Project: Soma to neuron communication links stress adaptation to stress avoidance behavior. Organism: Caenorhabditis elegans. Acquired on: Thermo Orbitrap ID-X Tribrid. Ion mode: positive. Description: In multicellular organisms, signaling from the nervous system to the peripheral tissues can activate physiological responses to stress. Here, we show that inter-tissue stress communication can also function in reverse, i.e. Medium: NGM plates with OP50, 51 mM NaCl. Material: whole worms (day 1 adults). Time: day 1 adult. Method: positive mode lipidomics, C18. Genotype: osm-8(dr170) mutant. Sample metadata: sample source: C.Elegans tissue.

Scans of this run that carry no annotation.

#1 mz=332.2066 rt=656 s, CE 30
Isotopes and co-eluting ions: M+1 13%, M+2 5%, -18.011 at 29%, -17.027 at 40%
<67.1898, 91>,<169.0875, 99>,<267.5432, 100>

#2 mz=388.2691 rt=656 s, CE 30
<52.9409, 23>,<74.9067, 26>,<88.1120, 100>,<92.0443, 32>,<108.0738, 26>,<128.0769, 29>

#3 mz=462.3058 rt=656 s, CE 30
<59.0603, 30>,<59.9663, 33>,<88.1120, 100>,<97.0647, 31>,<102.1277, 46>

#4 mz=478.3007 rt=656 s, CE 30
<68.6312, 16>,<84.4973, 14>,<88.1117, 100>,<92.5623, 16>,<99.0443, 17>,<163.2563, 13>,<447.8498, 16>

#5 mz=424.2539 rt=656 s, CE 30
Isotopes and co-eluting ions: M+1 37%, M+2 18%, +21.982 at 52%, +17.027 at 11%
<59.0609, 74>,<66.0310, 100>,<194.1291, 81>,<266.6093, 92>,<421.5546, 85>

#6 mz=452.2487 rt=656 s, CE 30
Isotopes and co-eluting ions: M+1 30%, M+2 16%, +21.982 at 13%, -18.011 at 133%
<62.9087, 83>,<62.9515, 74>,<74.8809, 79>,<89.0598, 99>,<126.0711, 95>,<133.0855, 100>,<156.8463, 77>,<396.3255, 87>

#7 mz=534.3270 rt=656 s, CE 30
<57.1508, 73>,<64.0731, 81>,<88.1118, 100>

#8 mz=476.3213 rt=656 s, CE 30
<53.9731, 74>,<84.9853, 64>,<88.1119, 100>,<99.0444, 73>,<151.1874, 88>,<276.1722, 68>,<284.7564, 73>

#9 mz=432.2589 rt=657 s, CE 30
<59.0603, 43>,<59.0825, 41>,<71.9375, 38>,<84.9850, 32>,<88.1119, 100>,<97.0649, 41>,<146.0439, 32>,<192.9768, 35>

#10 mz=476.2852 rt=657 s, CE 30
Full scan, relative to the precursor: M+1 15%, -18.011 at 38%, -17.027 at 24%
<68.9243, 100>,<88.1122, 94>,<104.9074, 68>,<113.0602, 86>,<115.0757, 82>,<182.8249, 77>,<443.9687, 73>

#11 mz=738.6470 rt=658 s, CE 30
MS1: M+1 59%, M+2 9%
<86.0961, 3>,<105.9261, 3>,<184.0731, 100>,<323.0788, 3>,<388.6811, 3>,<668.1365, 3>

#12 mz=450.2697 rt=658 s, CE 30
<88.1119, 100>,<125.8495, 35>,<177.1903, 38>,<378.9503, 33>,<391.0056, 37>

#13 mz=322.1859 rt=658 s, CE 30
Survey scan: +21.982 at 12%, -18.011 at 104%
<101.1361, 94>,<159.9227, 93>,<183.7841, 100>,<254.8818, 86>

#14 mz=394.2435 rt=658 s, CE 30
<78.9006, 82>,<133.0862, 100>,<306.9726, 96>,<326.8253, 94>

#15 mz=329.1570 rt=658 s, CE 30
<117.6829, 93>,<208.7807, 100>

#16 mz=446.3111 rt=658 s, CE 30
<56.9748, 35>,<59.0604, 39>,<88.1119, 100>,<102.0219, 36>,<102.1271, 51>,<119.9900, 34>,<261.9924, 36>,<360.9229, 38>

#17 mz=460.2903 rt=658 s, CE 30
<59.0603, 85>,<88.1121, 63>,<159.0662, 100>,<383.3155, 94>

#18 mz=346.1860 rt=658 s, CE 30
<52.7056, 79>,<53.9639, 90>,<57.9151, 84>,<63.6509, 70>,<78.3018, 70>,<79.1219, 80>,<84.5968, 100>,<128.2292, 94>,<135.3539, 76>,<234.5816, 78>,<323.2911, 81>

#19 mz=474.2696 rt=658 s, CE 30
<59.0602, 59>,<88.1121, 100>,<122.1169, 39>,<203.8748, 46>,<279.7468, 42>,<370.0339, 41>

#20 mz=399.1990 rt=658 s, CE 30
<50.5775, 92>,<51.1764, 92>,<56.2712, 85>,<82.2050, 100>,<255.9840, 81>,<309.9529, 95>

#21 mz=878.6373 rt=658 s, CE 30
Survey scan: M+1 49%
<124.9996, 3>,<184.0426, 3>,<184.0732, 100>,<820.5909, 6>

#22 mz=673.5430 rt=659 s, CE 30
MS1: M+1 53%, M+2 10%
<88.1119, 100>,<122.4548, 2>,<159.7561, 3>,<558.5787, 2>

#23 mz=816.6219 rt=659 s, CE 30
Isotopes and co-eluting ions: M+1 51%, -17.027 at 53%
<118.6546, 10>,<127.5568, 10>,<145.7125, 11>,<184.0731, 100>,<198.6354, 11>,<531.2703, 11>,<633.4965, 12>

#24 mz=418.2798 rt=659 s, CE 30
<74.0960, 56>,<88.1117, 100>,<97.1154, 64>,<199.0441, 55>,<297.7408, 57>,<306.6852, 75>

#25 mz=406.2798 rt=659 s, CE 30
<88.1120, 100>,<129.9346, 54>,<290.3144, 51>,<380.3723, 46>

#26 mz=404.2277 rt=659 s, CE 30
<50.2113, 56>,<55.2062, 58>,<68.8675, 51>,<88.1119, 100>,<227.7107, 50>,<248.8804, 60>

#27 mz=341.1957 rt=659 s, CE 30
<87.8894, 86>,<157.0581, 82>,<186.0269, 78>,<204.8753, 100>,<209.0800, 88>

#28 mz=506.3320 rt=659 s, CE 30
<72.8839, 57>,<88.1119, 100>,<99.0437, 65>,<111.9730, 49>,<126.9643, 63>,<325.0869, 60>,<470.2805, 72>

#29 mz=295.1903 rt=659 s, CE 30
<85.3827, 85>,<164.4104, 100>,<258.2420, 92>,<264.8773, 80>

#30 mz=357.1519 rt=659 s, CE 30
<50.0412, 90>,<55.0065, 95>,<95.9590, 100>,<202.8953, 90>
